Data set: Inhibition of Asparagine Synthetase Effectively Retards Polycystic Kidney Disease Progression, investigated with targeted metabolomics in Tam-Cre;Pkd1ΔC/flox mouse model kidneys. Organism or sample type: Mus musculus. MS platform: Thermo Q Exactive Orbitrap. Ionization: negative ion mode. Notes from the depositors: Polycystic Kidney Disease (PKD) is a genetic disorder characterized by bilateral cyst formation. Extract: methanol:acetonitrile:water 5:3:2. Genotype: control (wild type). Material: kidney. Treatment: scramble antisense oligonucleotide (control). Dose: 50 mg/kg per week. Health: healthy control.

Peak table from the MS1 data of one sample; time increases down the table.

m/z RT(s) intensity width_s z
774.864 46 9.3e4 4 -
602.911 46 9.2e4 4 -
396.972 46 9.2e4 4 -
704.919 46 8.7e4 4 -
504.894 46 8.5e4 4 -
666.981 46 8.3e4 5 -
720.893 46 8.3e4 3 -
922.895 46 8.0e4 2 -
838.934 46 7.7e4 3 -
712.926 46 6.7e4 2 -
328.984 46 6.6e4 2 -
584.939 46 7.1e5 5 -
502.935 46 5.3e5 5 1
652.926 46 4.9e5 5 -
516.951 46 4.7e5 4 1
181.009 46 4.5e5 5 -
248.997 46 3.1e5 5 -
680.957 46 2.9e5 5 -
764.918 46 2.3e5 5 -
488.959 46 2.2e5 5 -
324.954 46 1.7e5 4 -
594.884 46 1.5e5 4 -
540.971 46 1.5e5 5 -
510.980 46 1.3e5 5 -
562.936 46 1.3e5 5 -
696.931 46 1.3e5 4 -
772.906 46 1.3e5 2 -
524.939 46 1.2e5 3 -
758.890 46 1.2e5 4 -
644.939 46 1.2e5 4 -
508.964 46 1.0e5 4 -
496.964 46 1.0e5 4 -
688.945 46 8.8e4 5 -
665.987 46 7.6e4 1 -
824.919 46 7.4e4 4 -
648.856 46 6.5e4 3 -
410.987 46 6.4e4 2 -
495.006 46 6.0e4 1 -
434.948 46 5.0e5 4 -
263.013 46 4.9e5 3 -
598.954 46 4.6e5 5 -
360.989 46 4.3e5 4 -
346.974 46 4.1e5 4 -
488.920 46 4.1e5 5 -
592.926 46 3.2e5 3 -
406.956 46 3.1e5 5 -
442.993 46 3.0e5 4 -
376.963 46 2.8e5 4 -
406.917 46 2.5e5 5 -
141.021 46 2.4e5 2 -
682.916 46 2.1e5 4 -
690.903 46 2.0e5 2 -
578.910 46 1.9e5 4 -
430.935 46 1.9e5 4 -
660.913 46 1.8e5 5 -
510.923 46 1.8e5 4 -
526.954 46 1.6e5 5 -
676.887 46 1.6e5 3 -
706.876 46 1.6e5 2 -
501.981 46 1.6e5 5 -
141.022 46 1.6e5 2 -
576.952 46 1.6e5 3 -
846.922 46 1.5e5 4 -
254.968 46 1.5e5 5 -
422.930 46 1.4e5 4 -
606.942 46 1.4e5 2 -
542.929 46 1.3e5 4 -
572.881 46 1.2e5 1 -
512.938 46 1.2e5 4 -
692.861 46 1.2e5 4 -
788.880 46 9.4e4 4 -
222.135 46 8.6e4 5 -
662.872 46 8.5e4 4 -
436.946 46 8.4e4 4 -
498.923 46 8.2e4 2 -
478.975 46 8.1e4 2 -
638.890 46 7.9e4 3 -
618.903 46 7.0e4 2 -
400.946 46 6.8e4 5 -
225.982 46 6.4e4 2 -
127.997 46 5.8e4 3 -
84.991 47 3.9e5 4 -
278.986 47 3.6e5 4 -
444.951 47 3.3e5 4 -
586.897 47 2.0e5 5 -
608.900 47 2.0e5 3 -
494.949 47 1.8e5 2 -
460.925 47 1.8e5 3 -
352.945 47 1.6e5 5 -
496.907 47 1.5e5 3 -
526.897 47 1.4e5 4 -
622.916 47 1.3e5 4 -
412.946 47 1.2e5 5 -
294.960 47 1.2e5 3 -
344.958 47 1.1e5 3 -
240.952 47 1.0e5 5 -
646.897 47 9.4e4 4 -
698.890 47 8.7e4 4 -
540.912 47 8.6e4 4 -
722.851 47 7.7e4 3 -
408.914 47 7.2e4 4 -
744.874 47 7.1e4 4 -
264.971 47 2.9e5 4 -
348.932 47 2.4e5 2 -
97.041 47 2.0e5 16 -
610.858 47 1.5e5 1 -
262.955 47 1.4e5 2 -
280.945 47 1.4e5 2 -
378.921 47 1.4e5 1 -
446.909 47 1.3e5 4 -
428.920 47 1.2e5 1 -
580.869 47 1.1e5 3 -
414.904 47 1.1e5 2 -
624.873 47 1.1e5 4 -
512.881 47 1.0e5 3 -
678.845 47 9.1e4 3 -
360.932 47 8.9e4 1 -
364.906 47 8.7e4 1 -
498.865 47 8.1e4 1 -
482.891 47 7.6e4 4 -
528.855 47 7.5e4 1 -
542.871 47 7.4e4 2 -
432.893 47 7.0e4 1 -
476.899 47 6.2e4 1 -
114.980 47 1.8e5 3 -
100.965 47 1.5e5 4 -
250.955 47 1.5e5 4 -
346.916 47 1.5e5 1 -
330.943 47 1.2e5 3 -
266.929 47 1.2e5 2 -
196.983 47 1.2e5 3 -
278.929 47 1.0e5 1 -
416.920 47 1.0e5 4 -
430.878 47 9.6e4 1 -
334.917 47 9.0e4 2 -
398.930 47 8.9e4 4 -
158.970 47 8.7e4 2 -
318.943 47 8.0e4 6 -
246.981 47 7.7e4 4 -
384.914 47 6.5e4 2 -
376.906 47 5.7e4 1 -
84.991 47 5.6e5 2 -
248.939 47 2.3e5 2 -
234.924 47 2.0e5 2 -
264.913 47 1.6e5 2 -
332.901 47 1.5e5 2 -
316.927 47 1.1e5 2 -
232.966 47 1.1e5 3 -
182.968 47 8.8e4 2 -
304.906 47 7.4e4 2 -
144.954 47 6.6e4 2 -
302.911 47 6.0e4 1 -
334.859 47 5.7e4 1 -
250.898 48 1.5e5 2 -
222.903 48 1.1e5 2 -
218.950 48 9.5e4 2 -
152.978 48 8.8e4 5 -
318.885 48 7.7e4 1 -
205.035 48 7.0e4 2 -
290.890 48 6.5e4 2 -
288.932 48 6.4e4 2 -
274.916 48 6.2e4 2 -
89.024 48 3.8e5 2 -
206.929 48 1.7e5 2 -
220.945 48 8.5e4 3 -
190.955 48 7.5e4 2 -
288.875 48 6.9e4 2 -
94.981 48 1.2e5 4 -
100.986 48 6.6e4 5 -
204.971 48 5.7e4 4 -
220.887 49 9.6e4 4 -
204.913 49 6.3e4 4 -
78.919 50 3.9e5 3 -
75.009 51 3.4e5 4 1
68.014 51 1.7e5 1 -
121.030 52 7.9e4 1 -
75.009 52 3.6e5 6 -
180.067 52 2.6e5 2 -
243.062 53 6.8e5 1 1
151.026 53 6.6e5 1 1
89.024 53 3.6e5 4 -
135.031 53 3.3e5 1 1
72.009 53 1.1e5 2 -
289.068 53 8.4e4 2 -
279.039 53 7.8e4 1 -
165.032 53 7.3e4 1 -
198.075 53 6.6e4 2 -
376.888 53 1.8e5 7 1
378.886 53 3.3e5 8 1
134.895 53 1.3e5 10 -
74.025 54 1.8e5 2 -
109.041 54 1.3e5 5 1
121.030 54 8.9e4 2 -
194.906 54 2.7e5 53 -
72.009 54 1.2e5 1 -
96.970 54 1.1e5 8 -
89.024 55 3.3e5 3 -
121.030 55 9.6e4 2 -
80.917 56 4.2e5 3 -
72.009 57 1.1e5 5 -
127.001 57 3.4e5 1 -
80.917 57 4.2e5 3 -
89.024 57 3.2e5 3 -
116.929 57 6.8e5 10 -
78.919 58 4.0e5 18 -
94.981 58 9.1e4 13 -
116.929 58 6.8e5 2 -
127.001 59 3.2e5 5 -
109.041 59 1.3e5 2 -
75.009 59 3.3e5 3 -
98.025 59 2.4e5 9 -
97.041 59 1.3e5 7 -
106.041 59 1.1e5 9 -
89.024 60 3.0e5 10 -
117.929 60 9.2e4 24 -
109.041 60 1.3e5 1 -
267.074 60 4.3e5 2 1
121.030 61 1.0e5 4 -
72.993 61 8.9e4 17 -
106.041 61 1.3e5 4 -
72.009 61 1.3e5 3 -
177.968 62 1.3e5 29 -
116.929 63 6.8e5 4 -
220.960 63 1.4e5 62 -
174.955 63 1.1e5 59 -
222.956 63 6.3e4 61 -
112.986 63 2.4e5 4 -
115.051 63 2.0e5 10 -
97.041 64 1.5e5 3 -
109.041 64 1.4e5 4 -
72.009 64 1.3e5 2 -
65.015 64 1.3e5 40 1
85.004 64 1.2e5 15 -
74.025 64 2.2e5 11 -
164.072 64 8.3e4 3 -
127.001 64 3.2e5 2 -
236.971 64 1.4e5 62 -
101.024 64 1.4e5 31 -
383.114 64 7.2e4 3 1
136.052 65 5.9e4 47 -
164.072 66 1.1e5 1 -
72.009 66 1.4e5 7 -
95.025 66 1.0e5 30 -
121.030 66 9.1e4 1 -
124.052 66 5.9e4 9 -
235.974 67 2.2e5 63 -
164.072 67 1.5e5 1 -
106.041 67 1.4e5 5 -
68.014 67 3.1e5 32 -
85.004 67 1.4e5 2 -
92.025 68 9.7e4 19 -
116.929 68 7.2e5 5 -
127.001 68 3.1e5 2 -
112.986 68 2.5e5 2 -
234.976 69 3.6e5 62 -
164.072 69 1.7e5 2 -
109.041 69 1.6e5 11 -
75.009 70 3.7e5 12 -
178.051 70 2.0e5 9 1
85.004 70 1.4e5 6 -
106.041 70 1.2e5 2 -
116.929 70 7.2e5 4 -
103.004 71 1.1e5 14 -
89.024 71 2.8e5 2 -
80.917 71 4.2e5 17 -
74.025 71 2.4e5 10 -
112.986 71 2.4e5 7 -
121.030 71 9.1e4 4 -
91.004 71 8.1e4 8 -
97.041 72 1.6e5 8 -
72.009 72 1.4e5 3 -
89.024 72 2.8e5 2 -
124.052 73 6.3e4 29 -
75.009 73 3.5e5 2 -
126.965 73 4.7e5 17 -
98.025 73 2.8e5 18 -
78.919 73 4.0e5 12 -
103.004 74 1.2e5 5 -
164.072 74 1.5e5 3 -
117.929 74 9.3e4 3 -
89.024 75 2.6e5 2 -
114.020 75 7.3e4 61 -
72.009 75 1.4e5 5 1
85.004 75 1.4e5 1 -
116.929 75 7.2e5 5 -
75.009 75 3.4e5 1 -
127.001 75 3.2e5 1 -
86.025 75 1.5e5 31 -
121.030 75 9.6e4 5 -
116.035 76 8.6e4 25 -
84.009 76 6.4e4 55 -
127.001 76 3.1e5 1 -
164.072 76 1.7e5 3 -
74.025 77 2.4e5 14 -
89.024 78 2.7e5 6 -
85.004 78 1.4e5 3 -
127.001 78 2.9e5 2 -
102.020 78 5.9e4 55 -
164.072 78 1.1e5 2 -
103.004 78 1.1e5 1 -
106.041 78 1.0e5 1 -
126.965 79 4.7e5 5 -
69.009 79 1.3e5 30 -
121.030 79 9.9e4 2 -
91.004 79 8.3e4 7 -
103.004 80 1.3e5 2 -
109.041 80 1.3e5 5 -
72.993 80 9.4e4 19 -
80.917 80 4.0e5 5 -
121.030 81 9.0e4 2 -
112.986 81 2.3e5 3 1
85.004 81 1.3e5 1 -
103.004 81 1.3e5 1 -
117.019 81 6.7e4 53 -
132.923 81 5.8e4 47 -
127.001 81 3.0e5 2 -
115.051 81 2.7e5 22 -
69.009 82 1.4e5 19 -
72.009 82 1.3e5 4 -
109.041 82 1.3e5 2 -
188.986 82 7.2e4 7 -
112.986 83 2.0e5 1 -
127.001 83 3.0e5 15 -
98.025 83 2.7e5 2 1
103.015 84 6.5e4 46 -
101.024 84 1.2e5 4 -
91.004 84 8.2e4 5 -
72.009 84 1.4e5 1 -
80.917 85 4.5e5 6 -
78.919 85 4.1e5 4 -
97.041 85 1.5e5 9 -
116.929 86 7.0e5 2 -
86.025 86 1.5e5 2 1
85.004 86 1.5e5 18 -
109.041 86 1.4e5 8 1
95.025 86 8.3e4 7 -
115.051 87 2.4e5 1 -
147.959 87 8.3e4 3 -
72.009 87 1.5e5 3 -
113.036 87 1.5e5 2 -
86.025 88 1.5e5 2 -
113.036 89 1.3e5 1 -
97.041 89 1.3e5 1 -
121.030 89 9.7e4 8 -
201.026 89 6.3e4 14 -
126.965 89 4.8e5 19 -
78.919 89 4.4e5 4 -
120.032 89 1.2e5 3 -
94.981 89 9.0e4 32 -
113.036 90 1.6e5 22 -
101.024 90 1.2e5 3 -
72.009 91 1.5e5 5 -
121.030 91 1.0e5 3 -
74.025 91 2.3e5 5 -
101.024 91 1.2e5 3 1
68.014 92 2.3e5 1 -
72.009 93 1.4e5 2 -
68.014 93 2.4e5 3 -
103.004 93 1.5e5 15 -
116.929 94 7.0e5 7 -
83.025 94 7.4e5 1 -
83.025 95 7.4e5 1 -
134.895 95 1.3e5 40 -
112.986 95 2.4e5 4 -
121.030 95 9.3e4 2 -
201.025 95 5.7e4 2 -
109.041 96 1.2e5 11 1
91.004 96 8.3e4 2 -
87.009 96 8.4e4 19 -
121.030 97 1.1e5 2 -
72.009 97 1.3e5 2 1
78.919 97 5.4e5 3 -
75.009 97 4.2e5 17 1
98.025 97 2.8e5 18 -
74.025 97 2.3e5 5 -
116.035 97 9.4e4 29 -
89.024 97 2.7e5 18 -
312.095 98 7.6e4 9 1
112.986 99 2.6e5 3 -
178.844 99 1.1e5 9 -
80.917 99 5.7e5 13 -
127.001 99 3.1e5 2 -
91.004 99 8.8e4 3 -
201.026 99 6.7e4 5 -
115.040 99 1.1e5 35 -
121.030 100 1.1e5 4 -
103.004 100 1.4e5 4 -
75.009 101 3.4e5 4 -
72.993 101 9.4e4 6 -
85.004 101 1.3e5 7 -
89.024 101 2.7e5 2 -
78.919 102 6.1e5 4 -
127.001 102 3.6e5 1 -
91.004 102 9.5e4 3 -
121.030 102 9.9e4 1 -
72.009 102 1.4e5 6 -
187.098 103 1.1e5 2 -
68.014 103 2.8e5 12 -
784.150 103 1.8e5 1 -
69.009 103 1.3e5 5 -
